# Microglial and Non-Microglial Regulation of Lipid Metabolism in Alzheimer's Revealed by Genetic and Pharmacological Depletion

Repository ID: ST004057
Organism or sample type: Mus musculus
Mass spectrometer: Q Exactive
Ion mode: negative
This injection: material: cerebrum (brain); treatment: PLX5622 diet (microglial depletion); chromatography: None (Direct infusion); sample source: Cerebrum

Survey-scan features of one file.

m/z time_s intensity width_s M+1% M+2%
761.491 225 5.9e4 3 96 -
906.632 225 5.9e4 4 46 -
658.381 225 5.5e4 4 39 -
904.616 225 5.4e4 4 59 -
609.948 225 5.4e4 4 - -
865.499 225 5.4e4 2 48 -
816.574 225 5.2e4 4 50 -
774.543 225 5.2e4 4 52 -
881.516 225 5.1e4 4 - -
692.941 225 4.9e4 3 - -
878.601 225 4.9e4 3 56 -
723.495 225 4.9e4 4 32 63
775.933 225 4.8e4 4 16 -
824.543 225 4.5e4 3 66 -
747.477 225 4.5e4 3 100 -
756.380 225 4.4e4 4 41 -
773.532 225 4.4e4 6 - -
982.841 225 4.4e4 4 - -
863.563 225 4.3e4 4 54 -
746.511 225 4.3e4 4 - -
750.543 225 4.2e4 6 33 -
735.476 225 4.1e4 3 86 -
573.328 225 4.0e4 3 24 -
742.938 225 4.0e4 2 - -
724.484 225 4.0e4 4 108 -
720.858 225 3.9e4 4 - -
857.466 225 3.8e4 4 53 -
748.986 225 3.8e4 3 140 -
918.832 225 3.7e4 4 - -
892.928 225 3.7e4 4 - -
808.512 225 3.5e4 4 58 -
806.496 225 3.4e4 4 76 -
908.923 225 3.4e4 3 26 -
909.547 225 3.3e4 4 - -
958.919 225 3.3e4 4 - -
862.605 225 3.2e4 3 48 -
699.495 225 3.2e4 4 53 -
806.545 225 3.1e4 3 - -
592.456 225 3.1e4 4 42 -
938.831 225 3.0e4 3 - -
825.931 225 3.0e4 4 68 -
650.402 225 3.0e4 4 38 -
875.927 225 2.9e4 4 57 -
576.953 225 2.9e4 4 - -
760.986 225 2.9e4 3 - -
709.942 225 2.9e4 4 - -
827.456 225 2.8e4 4 44 -
820.511 225 2.8e4 3 - -
726.542 225 2.8e4 4 50 -
625.942 225 2.8e4 4 - -
814.559 225 2.7e4 4 69 -
797.532 225 2.7e4 3 70 -
726.500 225 2.7e4 3 99 -
752.847 225 2.6e4 4 - -
565.518 225 2.6e4 4 - -
772.484 225 2.6e4 3 105 -
948.839 225 2.6e4 4 - -
718.464 225 2.6e4 4 - -
804.516 225 2.6e4 4 - -
772.527 225 2.5e4 4 - -
769.501 225 2.5e4 4 50 -
663.423 225 2.5e4 3 47 -
794.545 225 2.5e4 3 - -
925.924 225 2.5e4 4 - -
842.589 225 2.5e4 6 - -
975.921 225 2.4e4 6 - -
673.393 225 2.4e4 4 - -
723.477 225 2.4e4 4 95 -
567.534 225 2.4e4 3 - -
626.950 225 2.3e4 6 - -
771.392 225 2.3e4 4 - -
973.782 225 2.2e4 4 63 -
665.439 225 2.2e4 6 - -
784.484 225 2.2e4 4 108 -
854.496 225 2.2e4 7 82 -
941.918 225 2.2e4 4 93 -
758.932 225 2.1e4 4 - -
713.493 225 2.1e4 4 - -
734.469 225 2.1e4 3 99 -
617.356 225 2.1e4 4 - -
892.616 225 2.1e4 3 - -
709.370 225 2.0e4 6 - -
721.500 225 2.0e4 3 64 -
991.915 225 2.0e4 4 - -
591.950 225 2.0e4 6 - -
688.391 225 2.0e4 4 - -
860.590 225 1.9e4 3 - -
676.948 225 1.9e4 6 - -
809.935 225 1.8e4 4 - -
808.548 225 1.8e4 3 - -
972.832 225 1.8e4 4 - -
643.383 225 1.8e4 5 - -
710.468 225 1.8e4 3 - -
557.334 225 1.8e4 4 - -
887.477 225 1.8e4 4 51 -
759.938 225 1.7e4 4 55 -
960.934 225 1.7e4 6 - -
941.804 225 1.7e4 3 - -
764.523 225 1.7e4 4 66 -
722.468 225 1.7e4 4 59 -
690.943 225 1.7e4 5 - -
631.371 225 1.6e4 6 - -
860.940 225 1.6e4 4 - -
861.548 225 1.6e4 3 73 -
743.440 225 1.6e4 6 - -
936.936 225 1.6e4 6 - -
623.466 225 1.6e4 4 - -
790.937 225 1.5e4 4 72 -
754.441 225 1.5e4 3 - -
568.437 225 1.5e4 3 - -
651.135 225 1.5e4 7 - -
944.823 225 1.5e4 4 - -
639.462 225 1.5e4 6 - -
560.453 225 1.5e4 4 - -
965.848 225 1.5e4 4 - -
659.549 225 1.5e4 4 - -
711.476 225 1.5e4 4 - -
741.942 225 1.5e4 6 - -
592.947 227 5.9e4 4 - -
763.509 227 2.5e4 5 - -
558.955 227 1.8e4 2 - -
610.450 227 1.5e4 4 - -
778.512 229 7.6e4 2 - -
786.527 229 6.2e4 2 - -
857.516 229 5.8e4 2 - -
888.621 229 5.1e4 2 - -
699.496 233 3.6e4 4 36 -
806.547 233 3.5e4 4 52 84
797.533 233 3.4e4 4 52 -
875.928 233 3.1e4 4 - -
892.928 233 2.8e4 4 - -
941.805 233 2.4e4 4 62 -
808.930 233 2.2e4 3 - -
764.524 233 2.1e4 4 51 -
721.501 233 2.0e4 4 - -
854.497 233 1.9e4 4 - -
754.442 233 1.9e4 4 - -
972.833 233 1.8e4 5 - -
583.472 233 1.8e4 4 - -
844.607 233 1.8e4 4 - -
608.952 233 1.8e4 4 54 -
557.335 233 1.8e4 5 - -
742.538 233 1.7e4 4 - -
991.916 233 1.6e4 5 - -
802.560 233 1.6e4 4 - -
936.937 233 1.5e4 5 - -
685.516 233 1.5e4 4 - -
716.523 233 1.5e4 4 - -
614.838 234 1.5e4 3 - -
766.539 234 1.1e5 3 48 12
744.482 234 1.0e5 3 42 13
726.372 234 1.0e5 3 - -
761.494 234 9.9e4 3 68 -
848.543 234 9.8e4 3 48 -
820.853 234 8.8e4 4 16 -
878.497 234 8.8e4 3 46 16
878.603 234 8.1e4 3 49 -
592.948 234 7.9e4 3 - -
559.953 234 7.8e4 3 - -
816.576 234 7.5e4 3 45 -
865.502 234 7.4e4 3 53 -
642.945 234 7.3e4 5 - -
904.618 234 7.2e4 3 52 -
863.565 234 7.0e4 3 45 -
609.949 234 7.0e4 4 - -
724.486 234 6.9e4 3 83 -
723.497 234 6.6e4 3 26 82
906.634 234 6.6e4 3 53 -
774.545 234 6.6e4 3 66 24
658.382 234 6.5e4 3 - -
746.513 234 6.4e4 4 - -
735.478 234 6.3e4 3 92 -
692.942 234 6.2e4 4 - -
824.545 234 6.2e4 3 42 -
909.549 234 6.1e4 3 56 30
747.480 234 6.1e4 3 87 -
881.518 234 5.9e4 3 - -
573.329 234 5.9e4 3 25 -
748.988 234 5.6e4 3 138 -
992.923 234 5.5e4 4 - -
806.498 234 5.5e4 3 52 -
659.946 234 5.3e4 4 - -
725.938 234 4.9e4 4 34 -
808.514 234 4.6e4 3 70 -
720.859 234 4.5e4 3 - -
760.487 234 4.5e4 3 108 -
775.935 234 4.4e4 3 27 -
756.382 234 4.2e4 4 - -
625.943 234 4.1e4 4 60 -
750.544 234 4.1e4 4 49 -
926.932 234 4.1e4 4 - -
772.486 234 4.0e4 3 100 -
918.834 234 4.0e4 3 - -
773.532 234 4.0e4 4 - -
862.607 234 3.9e4 4 55 -
675.942 234 3.9e4 3 53 -
650.403 234 3.8e4 3 32 -
763.510 234 3.7e4 3 - -
663.424 234 3.6e4 3 - -
723.479 234 3.6e4 3 97 -
